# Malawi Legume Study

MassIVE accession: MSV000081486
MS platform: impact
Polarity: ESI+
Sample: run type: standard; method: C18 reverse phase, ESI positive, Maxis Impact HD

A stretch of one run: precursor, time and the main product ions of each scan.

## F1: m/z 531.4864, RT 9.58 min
[531.486,100]
[226.949,57]
[90.976,14]
[158.964,11]
[227.948,6]
[483.038,2]
[404.906,2]
[190.910,2]
[207.972,2]
[491.021,2]
[528.265,2]
[496.325,2]
[258.966,2]
[362.919,2]
[481.778,2]
[174.952,2]
[198.961,2]
[302.824,2]

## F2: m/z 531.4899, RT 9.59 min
[531.487,100]
[226.952,67]
[158.965,12]
[90.977,9]
[227.956,7]
[362.926,4]
[228.956,3]
[135.002,3]
[200.953,3]
[420.805,2]
[226.905,2]
[513.984,2]
[195.972,2]
[216.922,2]
[243.944,2]
[396.918,2]
[529.557,2]
[354.813,2]

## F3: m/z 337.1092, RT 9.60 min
[337.106,100]
[184.889,5]
[200.951,5]
[230.965,5]
[80.947,5]
[308.110,4]
[193.082,4]
[175.122,4]
[236.996,4]
[335.254,4]
[149.097,4]
[248.996,3]

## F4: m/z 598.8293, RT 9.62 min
[226.953,100]
[362.926,38]
[90.977,28]
[294.944,23]
[200.948,13]
[190.891,12]
[430.918,12]
[158.964,11]
[472.952,11]
[432.918,11]
[227.955,10]
[431.989,10]
[596.889,10]
[326.947,10]
[132.982,9]
[226.926,9]
[404.911,9]
[349.025,8]

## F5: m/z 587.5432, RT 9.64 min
[587.551,100]
[216.924,18]
[226.955,18]
[255.060,9]
[158.966,8]
[90.977,7]
[190.903,7]
[337.749,7]
[352.898,6]
[518.994,6]
[404.958,6]
[347.189,5]
[543.952,5]
[252.887,5]
[353.146,5]
[320.872,5]
[284.925,5]
[458.915,4]

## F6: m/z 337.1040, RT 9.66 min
[335.224,100]
[269.081,93]
[320.998,87]
[200.955,80]
[270.980,69]
[180.182,67]
[268.993,67]
[214.112,56]
[83.049,44]
[184.889,44]
[238.082,44]
[278.020,44]
[311.177,44]

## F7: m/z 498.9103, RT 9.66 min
[226.951,100]
[90.976,39]
[158.967,33]
[362.923,14]
[496.834,11]
[184.896,8]
[296.993,7]
[433.198,6]
[361.241,6]
[385.881,6]
[428.216,5]
[454.263,5]
[497.291,5]
[497.374,5]
[190.902,5]
[394.007,5]
[363.929,5]
[400.877,5]

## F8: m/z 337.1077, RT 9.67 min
[337.106,100]
[226.952,5]
[208.912,4]
[200.958,4]

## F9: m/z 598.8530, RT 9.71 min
[226.953,100]
[362.927,51]
[158.967,48]
[90.977,26]
[294.946,23]
[430.930,10]
[463.061,9]
[235.966,8]
[177.119,8]
[394.876,8]
[550.897,8]
[392.783,8]
[259.898,7]
[204.918,7]
[438.252,7]
[488.779,7]
[596.422,7]
[256.913,7]

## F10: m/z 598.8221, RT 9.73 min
[226.953,100]
[430.913,22]
[294.941,21]
[158.965,19]
[542.382,13]
[362.926,13]
[90.979,7]
[226.914,6]
[529.044,6]
[535.337,6]
[452.948,5]
[386.937,5]
[465.005,5]
[135.005,5]
[334.994,5]
[359.960,5]
[392.881,5]
[129.993,5]

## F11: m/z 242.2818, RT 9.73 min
[242.285,100]
[107.969,18]
[97.100,8]
[174.015,6]
[113.130,5]
[85.102,4]
[108.971,4]
[200.120,3]

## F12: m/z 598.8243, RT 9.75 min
[226.952,100]
[158.964,57]
[90.976,27]
[362.923,20]
[596.596,12]
[294.938,10]
[482.771,10]
[200.957,9]
[430.911,9]
[269.871,8]
[241.813,8]
[247.167,8]
[227.977,7]
[594.698,7]
[185.906,7]
[362.839,7]
[392.944,7]
[326.961,7]

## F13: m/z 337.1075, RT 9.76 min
[337.103,100]
[335.174,4]
[306.677,4]
[135.006,4]
[249.182,3]
[165.096,3]
[203.002,3]
[269.069,2]
[132.986,2]
[200.940,2]
[235.170,2]
[94.011,2]
[96.936,2]
[321.786,2]
[191.896,2]
[185.038,2]
[190.899,2]
[249.116,2]

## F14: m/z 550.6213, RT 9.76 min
[550.629,100]
[90.976,6]
[226.950,6]
[216.924,5]
[298.354,5]
[158.965,3]
[299.351,3]
[158.933,2]
[411.925,2]
[280.935,2]
[404.913,2]
[184.890,2]
[337.864,2]
[169.197,2]
[345.249,2]
[174.952,2]
[376.964,2]
[547.258,2]

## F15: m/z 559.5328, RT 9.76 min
[158.966,100]
[226.948,66]
[223.986,31]
[184.890,28]
[216.921,27]
[83.060,24]
[154.994,23]
[232.968,20]
[323.056,20]
[284.794,20]
[322.971,19]
[540.998,19]
[557.397,19]
[557.040,17]
[326.869,16]
[393.007,16]
[294.938,15]
[354.892,15]

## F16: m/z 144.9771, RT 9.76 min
[121.966,100]
[131.961,10]
[123.966,8]
[122.966,4]

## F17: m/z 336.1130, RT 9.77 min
[217.072,100]
[269.080,82]
[334.296,79]
[200.952,77]
[319.013,77]
[111.071,67]
[152.012,64]
[169.033,56]
[226.958,54]
[80.942,51]
[171.002,46]
[248.107,44]
[268.950,41]

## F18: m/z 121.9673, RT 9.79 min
[121.966,100]
[103.955,5]
[86.965,4]

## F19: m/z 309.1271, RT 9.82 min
[309.128,100]
[184.884,11]
[241.002,8]
[243.948,7]
[239.138,7]
[90.979,6]
[125.132,6]
[266.974,6]
[307.282,6]
[138.911,5]
[192.140,4]

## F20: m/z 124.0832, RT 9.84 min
[124.087,100]
[84.053,1]
[81.059,1]
[100.004,1]
[97.077,1]
[83.059,1]

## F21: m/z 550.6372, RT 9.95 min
[298.350,100]
[216.923,67]
[226.954,61]
[158.964,43]
[243.935,35]
[434.881,34]
[482.995,33]
[347.900,28]
[218.922,27]
[480.848,26]
[533.420,25]
[506.974,25]
[507.057,23]
[184.890,22]
[316.846,22]
[447.683,22]
[107.964,22]
[218.946,22]

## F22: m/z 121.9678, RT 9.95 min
[121.966,100]
[116.977,10]
[83.056,8]

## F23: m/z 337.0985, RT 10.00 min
[335.221,100]
[132.984,68]
[184.886,63]
[134.999,58]
[167.917,55]
[175.048,55]
[200.945,55]
[225.092,50]
[335.316,50]
[88.997,48]
[227.953,45]
[287.880,45]
[335.108,45]
[335.147,42]

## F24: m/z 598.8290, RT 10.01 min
[226.950,100]
[362.925,51]
[158.966,37]
[90.978,25]
[430.919,19]
[226.910,9]
[294.935,8]
[394.886,8]
[551.107,7]
[568.381,7]
[325.033,7]
[132.991,6]
[161.020,6]
[162.999,6]
[338.715,6]
[596.423,6]
[87.043,5]
[216.916,5]

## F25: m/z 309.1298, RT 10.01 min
[309.130,100]
[240.979,15]
[307.117,10]
[158.966,9]
[193.990,8]
[135.003,8]
[266.150,7]
[240.949,6]
[140.981,5]
[185.129,5]

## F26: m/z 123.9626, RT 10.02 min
[123.965,100]
[83.061,39]
[78.098,15]

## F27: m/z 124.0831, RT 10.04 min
[124.087,100]
[83.058,2]
[82.938,1]
[102.957,1]
[84.054,1]

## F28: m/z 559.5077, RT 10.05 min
[90.975,100]
[158.963,90]
[226.950,84]
[557.499,84]
[420.890,40]
[162.998,35]
[326.878,29]
[216.927,28]
[446.129,25]
[493.221,25]
[129.985,23]
[200.954,23]
[318.317,23]
[421.192,23]
[159.968,20]
[354.900,20]
[391.936,20]
[106.965,19]

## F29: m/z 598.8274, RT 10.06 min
[226.953,100]
[362.926,66]
[158.965,37]
[90.975,25]
[294.937,23]
[200.952,14]
[365.031,9]
[226.911,9]
[368.972,8]
[80.944,8]
[324.927,7]
[327.886,7]
[227.935,7]
[283.287,6]
[192.923,6]
[519.916,6]
[128.952,6]
[221.136,6]

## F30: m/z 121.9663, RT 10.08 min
[121.966,100]
[80.939,4]

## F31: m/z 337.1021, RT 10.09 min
[337.106,100]
[335.002,5]
[132.985,5]
[270.977,5]
[203.051,5]
[249.090,4]
[213.021,4]
[202.064,3]
[200.957,3]
[319.191,3]
[152.005,3]
[335.104,2]
[163.003,2]

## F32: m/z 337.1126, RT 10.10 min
[132.989,100]
[270.978,87]
[216.898,80]
[266.984,78]
[202.995,76]
[184.891,67]
[335.010,60]
[235.129,51]
[269.039,51]
[226.098,47]
[200.975,40]
[280.107,38]
[135.006,36]
[226.946,36]

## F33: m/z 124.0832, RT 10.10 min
[124.087,100]
[83.059,4]
[82.063,2]

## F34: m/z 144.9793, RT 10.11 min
[121.966,100]
[131.963,11]
[122.967,3]
[123.968,2]
[103.958,2]

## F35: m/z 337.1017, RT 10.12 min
[337.105,100]
[129.976,3]
[181.085,3]
[335.210,3]
[158.030,3]
[172.008,3]
[124.077,2]
[203.025,2]
[184.888,2]
[270.980,2]
[268.996,2]
[319.163,2]
[335.166,2]
[269.959,2]

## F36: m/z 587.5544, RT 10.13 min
[587.553,100]
[216.925,12]
[226.947,10]
[352.895,9]
[158.963,7]
[184.886,7]
[90.974,6]
[175.956,5]
[584.395,5]
[271.118,4]
[347.004,4]
[399.942,4]
[549.000,4]
[97.026,4]
[210.131,4]
[317.216,4]
[406.899,4]
[420.903,4]

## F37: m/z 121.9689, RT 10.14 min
[121.966,100]
[83.055,4]

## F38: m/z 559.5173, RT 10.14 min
[559.520,100]
[90.976,20]
[226.955,18]
[256.964,11]
[158.961,10]
[216.919,10]
[557.495,8]
[472.963,6]
[230.977,6]
[158.074,6]
[252.879,6]
[254.045,6]
[284.968,6]
[394.854,6]
[557.916,6]
[105.070,5]
[190.024,5]
[354.908,5]

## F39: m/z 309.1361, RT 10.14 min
[240.962,100]
[158.960,75]
[290.175,69]
[107.968,56]
[197.034,48]
[82.938,46]
[242.920,46]
[140.982,35]
[241.034,33]

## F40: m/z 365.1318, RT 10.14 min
[226.952,100]
[90.977,94]
[158.965,69]
[365.136,19]
[299.125,13]
[295.093,9]
[162.995,8]
[176.982,8]
[298.991,7]
[160.035,5]
[162.980,5]
[80.951,5]
[160.965,5]
[226.895,5]
[232.080,5]
[243.100,4]
[321.861,4]
[108.983,4]

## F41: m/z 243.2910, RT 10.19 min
[107.967,100]
[243.290,98]
[201.922,47]
[85.102,43]
[230.088,31]
[121.094,27]
[162.089,20]
[175.036,20]
[126.970,19]
[174.927,19]
[90.974,18]
[202.135,16]

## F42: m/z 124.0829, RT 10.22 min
[83.060,100]
[82.064,42]
[84.062,27]

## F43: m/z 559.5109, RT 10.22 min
[559.518,100]
[158.967,16]
[216.924,11]
[226.950,9]
[90.976,8]
[358.958,6]
[324.988,4]
[107.965,4]
[339.020,4]
[188.978,4]
[286.992,4]
[326.950,4]
[557.378,4]
[469.973,4]
[222.979,4]
[539.979,4]
[284.812,4]
[286.921,4]

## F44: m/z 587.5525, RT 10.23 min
[587.549,100]
[226.953,14]
[80.947,9]
[158.967,9]
[585.349,6]
[352.897,5]
[441.698,4]
[221.916,4]
[385.085,4]
[497.388,4]
[556.208,4]
[225.090,4]
[357.261,4]
[494.877,4]
[106.962,3]
[285.908,3]
[424.964,3]
[382.975,3]

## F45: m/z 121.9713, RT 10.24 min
[105.039,100]
[78.929,79]
[103.955,73]

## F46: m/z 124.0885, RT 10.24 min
[124.087,100]
[83.061,2]
[107.061,1]
[82.037,1]

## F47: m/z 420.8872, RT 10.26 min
[216.921,100]
[321.144,67]
[226.950,42]
[218.911,36]
[90.976,35]
[354.098,25]
[146.966,23]
[297.365,21]
[179.978,17]
[221.057,17]
[82.945,16]
[158.962,16]
[284.913,15]
[300.993,15]
[232.988,14]
[249.155,14]
[333.969,14]
[193.196,13]

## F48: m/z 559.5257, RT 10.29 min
[158.965,100]
[226.953,98]
[90.977,92]
[352.902,58]
[420.890,32]
[352.829,22]
[207.957,21]
[255.119,20]
[301.224,20]
[355.079,20]
[205.114,19]
[495.006,19]
[159.053,18]
[200.945,18]
[364.938,18]
[378.880,17]
[218.889,17]
[284.911,17]

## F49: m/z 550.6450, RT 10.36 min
[298.348,100]
[226.952,87]
[432.121,32]
[123.097,31]
[481.210,31]
[246.999,30]
[413.457,29]
[175.030,28]
[148.934,27]
[510.007,27]
[532.472,25]
[379.926,24]
[261.130,23]
[298.278,23]
[475.370,23]
[227.952,22]
[282.982,22]
[299.349,22]

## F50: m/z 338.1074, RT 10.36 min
[338.105,100]
[336.130,65]
[226.950,27]
[200.935,15]
[159.032,13]
[270.961,13]
[318.248,13]
[336.174,12]
[202.891,11]
[232.148,11]
[122.095,10]
[279.158,10]

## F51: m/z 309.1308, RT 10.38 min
[309.131,100]
[307.187,13]
[175.038,11]
[166.098,9]
[174.016,6]
[90.973,6]
[226.952,6]
[268.141,5]
[268.281,5]
[156.178,5]
[184.069,4]

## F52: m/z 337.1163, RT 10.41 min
[335.158,100]
[168.041,81]
[110.072,74]
[319.182,70]
[135.005,62]
[335.218,47]
[109.099,38]
[200.942,34]

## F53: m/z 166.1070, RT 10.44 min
[124.086,100]
[125.085,18]
[83.058,17]
[141.064,10]
[146.909,9]
[142.949,7]
[150.064,7]
[151.015,7]

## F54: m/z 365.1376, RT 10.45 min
[226.952,100]
[90.976,92]
[158.964,66]
[365.133,14]
[305.181,10]
[228.958,8]
[128.066,6]
[158.926,6]
[159.972,5]
[80.951,5]
[209.194,4]
[247.074,4]
[308.240,4]
[235.132,4]
[226.904,3]
[322.969,3]
[294.215,3]
[249.185,3]

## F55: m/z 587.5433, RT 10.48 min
[587.550,100]
[352.893,10]
[420.887,9]
[359.013,6]
[218.069,6]
[270.977,6]
[317.933,6]
[405.031,5]
[521.959,5]
[186.995,5]
[585.563,5]
[320.868,5]
[208.899,5]
[217.927,5]
[218.924,5]
[446.310,5]
[235.954,4]
[290.146,4]

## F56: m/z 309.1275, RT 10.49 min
[309.129,100]
[263.963,11]
[195.971,8]
[307.225,8]
[170.969,5]
[263.894,5]
[235.095,5]
[241.044,5]
[291.150,5]
[90.973,4]
[142.121,4]
[175.037,4]
[158.972,4]
[220.140,4]
[264.121,4]
[307.195,4]
[239.128,4]
[163.149,3]

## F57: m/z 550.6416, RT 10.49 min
[298.348,100]
[242.292,24]
[243.946,19]
[299.349,18]
[297.343,14]
[221.069,13]
[276.981,13]
[346.236,13]
[348.954,13]
[252.873,12]
[124.087,12]
[513.696,12]
[158.965,11]
[476.952,10]
[480.915,10]
[352.895,10]
[135.114,9]
[415.039,9]

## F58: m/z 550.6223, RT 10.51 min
[550.628,100]
[298.351,11]
[90.974,5]
[226.951,4]
[243.942,2]
[548.340,2]
[486.968,2]
[546.917,2]
[283.115,2]
[354.893,2]
[485.024,2]
[548.382,2]
[336.944,1]
[508.880,1]
[184.886,1]
[297.257,1]
[483.019,1]
[547.382,1]

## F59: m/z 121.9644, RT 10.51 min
[121.967,100]
[119.969,5]

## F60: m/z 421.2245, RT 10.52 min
[421.229,100]
[226.953,31]
[216.919,20]
[90.977,17]
[419.268,14]
[123.116,12]
[158.969,12]
[218.915,12]
[322.152,12]
[288.125,11]
[353.021,11]
[321.148,11]
[80.951,10]
[215.032,9]
[253.970,8]
[419.365,8]
[221.056,8]
[284.812,8]
